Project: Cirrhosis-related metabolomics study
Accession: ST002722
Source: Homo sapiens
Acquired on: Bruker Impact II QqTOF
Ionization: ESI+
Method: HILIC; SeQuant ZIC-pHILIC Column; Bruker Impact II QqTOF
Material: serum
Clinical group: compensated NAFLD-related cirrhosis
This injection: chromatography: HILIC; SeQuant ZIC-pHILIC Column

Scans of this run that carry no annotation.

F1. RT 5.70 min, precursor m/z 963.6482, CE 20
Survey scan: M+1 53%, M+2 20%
strong (>30%): 963.6428 496.3414
medium (5-30%): 497.3449 524.3715 468.3105 525.3748 961.6475 498.3488
weak (<5%): 522.3573 482.3589 482.3278 510.3591 508.3745 526.3754

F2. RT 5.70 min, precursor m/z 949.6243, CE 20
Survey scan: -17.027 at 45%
strong (>30%): 496.3412
medium (5-30%): 497.3452 949.6236
weak (<5%): 498.3455 468.3110 494.3250 520.3406

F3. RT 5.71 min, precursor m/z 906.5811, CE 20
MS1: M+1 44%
strong (>30%): 496.3416
medium (5-30%): 497.3448
weak (<5%): 498.3449 468.3083

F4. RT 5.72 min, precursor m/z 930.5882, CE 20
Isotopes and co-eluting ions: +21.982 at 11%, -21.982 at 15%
strong (>30%): 496.3417
medium (5-30%): 497.3436 524.3734
weak (<5%): 520.3438 522.3582 498.3447 494.3273

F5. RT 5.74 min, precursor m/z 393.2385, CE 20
strong (>30%): 155.0116
medium (5-30%): 393.2384

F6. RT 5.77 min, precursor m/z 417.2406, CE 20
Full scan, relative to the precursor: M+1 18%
strong (>30%): 155.0110

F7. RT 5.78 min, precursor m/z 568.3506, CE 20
strong (>30%): 104.1075 184.0742
medium (5-30%): 356.2946 550.3359

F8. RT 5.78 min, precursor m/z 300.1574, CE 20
strong (>30%): 86.0966

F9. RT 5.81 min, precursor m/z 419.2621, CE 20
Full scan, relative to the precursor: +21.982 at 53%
strong (>30%): 155.0111

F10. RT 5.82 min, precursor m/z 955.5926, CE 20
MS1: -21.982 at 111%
strong (>30%): 496.3411
medium (5-30%): 497.3453 524.3721 522.3564 520.3406 525.3764 498.3470
weak (<5%): 544.3365 523.3582 521.3450

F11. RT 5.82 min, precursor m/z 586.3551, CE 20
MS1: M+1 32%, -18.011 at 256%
strong (>30%): 357.2798 104.1071 566.3265 586.3569 568.3429 584.3310 373.2711 355.2655 184.0744 358.2864
medium (5-30%): 570.3575 584.2642 569.3405

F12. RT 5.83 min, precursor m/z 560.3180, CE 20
strong (>30%): 542.3257 104.1072 184.0741 544.3387 543.3309
medium (5-30%): 545.3433 331.2288 349.2379

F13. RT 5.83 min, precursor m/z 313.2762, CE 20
strong (>30%): 313.2746

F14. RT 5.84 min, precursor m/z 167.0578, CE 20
strong (>30%): 167.0574

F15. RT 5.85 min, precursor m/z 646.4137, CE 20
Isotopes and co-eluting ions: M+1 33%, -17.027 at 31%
strong (>30%): 399.3261 417.3375 415.3216 381.3132 646.4164 453.3604 629.3857 184.0734 418.3406 644.3928 400.3288 593.3745
medium (5-30%): 89.0603 575.3605

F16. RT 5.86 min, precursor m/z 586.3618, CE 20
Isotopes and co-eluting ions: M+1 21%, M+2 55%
strong (>30%): 357.2781 586.3559 568.3364 184.0736 373.2739 566.3273 355.2626 104.1075 584.2601
medium (5-30%): 358.2827 584.3453 570.3558

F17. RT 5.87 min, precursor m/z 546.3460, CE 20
strong (>30%): 544.3415 104.1073 184.0740
weak (<5%): 185.0774 526.3326 105.1108 103.0390 86.0962 258.1106 528.3432

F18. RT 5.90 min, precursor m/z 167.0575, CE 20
strong (>30%): 167.0568 124.0514

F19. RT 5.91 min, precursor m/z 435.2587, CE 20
strong (>30%): 337.2737 155.0100 339.2876 263.2365 417.2394 98.9841
medium (5-30%): 266.2837 95.0855 173.0218 338.2773

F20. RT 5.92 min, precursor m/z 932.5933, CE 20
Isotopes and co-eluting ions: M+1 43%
strong (>30%): 496.3418
medium (5-30%): 497.3445 524.3729 522.3561
weak (<5%): 498.3457 520.3393 525.3737

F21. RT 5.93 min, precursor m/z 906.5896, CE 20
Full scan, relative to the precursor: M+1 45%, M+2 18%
strong (>30%): 496.3406
medium (5-30%): 497.3450
weak (<5%): 498.3469

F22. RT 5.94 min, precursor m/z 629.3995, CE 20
strong (>30%): 416.3170 385.3085 610.3641
medium (5-30%): 417.3164 434.3288 399.3255 403.3230

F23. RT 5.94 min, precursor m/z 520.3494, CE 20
strong (>30%): 184.0739 104.1071
weak (<5%): 185.0771 86.0964 504.3469 506.3610 105.1110 258.1100

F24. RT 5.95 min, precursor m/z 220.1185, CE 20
strong (>30%): 90.0555

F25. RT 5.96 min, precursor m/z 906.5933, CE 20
strong (>30%): 496.3413
medium (5-30%): 497.3444 498.3450

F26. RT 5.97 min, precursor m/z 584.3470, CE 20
strong (>30%): 373.2727 357.2780 355.2618 566.3204 524.3725 184.0755 104.1077 584.3452
medium (5-30%): 374.2787 358.2794 568.3405 525.3722 375.2842

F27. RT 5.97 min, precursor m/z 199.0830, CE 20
strong (>30%): 171.0880 156.0651

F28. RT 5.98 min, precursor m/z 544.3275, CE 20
strong (>30%): 184.0740 104.1073
medium (5-30%): 542.3235 526.3318 185.0784
weak (<5%): 105.1102 86.0961 528.3416 258.1105 527.3345

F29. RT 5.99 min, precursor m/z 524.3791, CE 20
strong (>30%): 184.0739 524.3722 104.1072
medium (5-30%): 522.3567 185.0770
weak (<5%): 506.3620 105.1107 86.0965 258.1108

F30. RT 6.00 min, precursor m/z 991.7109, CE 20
strong (>30%): 496.3400 989.6586
medium (5-30%): 497.3443 599.4410 104.1070 184.0740
weak (<5%): 498.3416

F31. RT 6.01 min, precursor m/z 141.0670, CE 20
strong (>30%): 141.0657 111.0557 112.0633

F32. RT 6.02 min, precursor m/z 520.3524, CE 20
strong (>30%): 184.0739 104.1072
weak (<5%): 86.0965 185.0769 504.3474 506.3600 105.1107 258.1102 502.3296

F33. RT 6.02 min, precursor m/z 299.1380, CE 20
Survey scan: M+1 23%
strong (>30%): 299.1379 255.1134

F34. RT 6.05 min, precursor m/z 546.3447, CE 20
strong (>30%): 544.3406 184.0739 104.1074
weak (<5%): 526.3326 105.1105 185.0773 86.0966 528.3399

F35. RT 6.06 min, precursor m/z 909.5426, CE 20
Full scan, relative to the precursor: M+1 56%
strong (>30%): 496.3418 497.3441
medium (5-30%): 498.3458

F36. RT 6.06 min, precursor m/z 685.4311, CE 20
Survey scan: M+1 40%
strong (>30%): 685.4297 89.0613

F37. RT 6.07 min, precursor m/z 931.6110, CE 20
strong (>30%): 496.3409
medium (5-30%): 497.3451 524.3727 522.3577 498.3467
weak (<5%): 520.3419 525.3738

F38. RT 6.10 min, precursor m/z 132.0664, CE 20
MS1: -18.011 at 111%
strong (>30%): 73.0647

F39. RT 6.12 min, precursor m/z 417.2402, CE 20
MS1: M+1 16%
strong (>30%): 155.0121

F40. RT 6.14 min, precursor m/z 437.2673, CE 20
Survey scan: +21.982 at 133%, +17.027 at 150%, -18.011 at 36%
strong (>30%): 337.2728 155.0117 339.2882 266.2834 98.9838 263.2365 95.0868 265.2520 417.2411 173.0228 184.0727

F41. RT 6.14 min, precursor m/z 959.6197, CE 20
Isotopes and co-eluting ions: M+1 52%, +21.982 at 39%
strong (>30%): 524.3718 496.3402 522.3585 525.3762
medium (5-30%): 497.3445 523.3583 498.3449 520.3422 526.3829

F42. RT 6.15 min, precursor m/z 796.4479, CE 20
strong (>30%): 496.3409
medium (5-30%): 497.3422 89.0608

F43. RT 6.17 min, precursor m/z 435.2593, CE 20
strong (>30%): 337.2737 155.0118 417.2369 173.0212 263.2383
medium (5-30%): 339.2917 98.9846 419.2562

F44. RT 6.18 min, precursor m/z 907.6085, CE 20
strong (>30%): 496.3405
medium (5-30%): 497.3428
weak (<5%): 498.3481

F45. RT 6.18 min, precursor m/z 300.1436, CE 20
strong (>30%): 255.1113

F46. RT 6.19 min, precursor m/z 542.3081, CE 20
strong (>30%): 184.0735 104.1074
medium (5-30%): 526.3284
weak (<5%): 185.0771 86.0961 540.3658 105.1110 258.1103 527.3314

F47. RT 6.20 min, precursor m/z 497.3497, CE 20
strong (>30%): 184.0739 104.1072
medium (5-30%): 497.3447 185.0775
weak (<5%): 478.3309 105.1107 86.0966

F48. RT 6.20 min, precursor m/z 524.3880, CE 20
strong (>30%): 184.0739 104.1072
medium (5-30%): 522.3566 185.0772
weak (<5%): 506.3624 105.1108 86.0966 258.1100

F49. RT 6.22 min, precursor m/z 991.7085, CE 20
strong (>30%): 496.3407 989.6525
medium (5-30%): 497.3433 599.4424 104.1072 184.0731

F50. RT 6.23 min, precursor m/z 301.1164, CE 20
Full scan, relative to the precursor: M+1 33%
strong (>30%): 255.1127 299.1374 301.1181

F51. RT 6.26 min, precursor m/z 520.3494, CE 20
strong (>30%): 184.0740 104.1073
weak (<5%): 185.0772 506.3627 504.3448 86.0965 105.1109 502.3303 258.1107

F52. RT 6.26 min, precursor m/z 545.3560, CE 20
strong (>30%): 184.0739 104.1073
medium (5-30%): 185.0773 105.1106 526.3292
weak (<5%): 86.0963 528.3452 543.3286 258.1088 527.3322

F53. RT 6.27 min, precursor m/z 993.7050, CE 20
strong (>30%): 991.6741
medium (5-30%): 496.3410
weak (<5%): 497.3438

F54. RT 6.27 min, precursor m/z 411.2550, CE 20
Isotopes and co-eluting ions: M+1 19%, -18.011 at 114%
strong (>30%): 155.0114 313.2729 393.2379 104.1057 184.0748

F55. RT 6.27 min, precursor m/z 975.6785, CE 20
strong (>30%): 496.3406
medium (5-30%): 497.3444 975.6810 520.3407 522.3574 544.3398 524.3742

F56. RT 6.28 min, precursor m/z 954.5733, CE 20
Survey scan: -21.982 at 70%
strong (>30%): 496.3403
medium (5-30%): 497.3434 524.3711 520.3407 522.3538
weak (<5%): 498.3482 521.3426 544.3409 525.3717 523.3540

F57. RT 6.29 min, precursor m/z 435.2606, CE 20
strong (>30%): 155.0106 337.2744 263.2367 339.2907 98.9842
medium (5-30%): 417.2430 419.2539 266.2848 338.2757 173.0225

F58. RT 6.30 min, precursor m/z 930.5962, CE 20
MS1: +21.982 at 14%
strong (>30%): 496.3412
medium (5-30%): 497.3447 524.3726 522.3581
weak (<5%): 498.3479 520.3406 525.3765

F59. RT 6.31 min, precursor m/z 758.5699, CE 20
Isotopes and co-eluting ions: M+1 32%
strong (>30%): 758.5705 184.0739

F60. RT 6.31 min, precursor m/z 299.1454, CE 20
strong (>30%): 255.1134
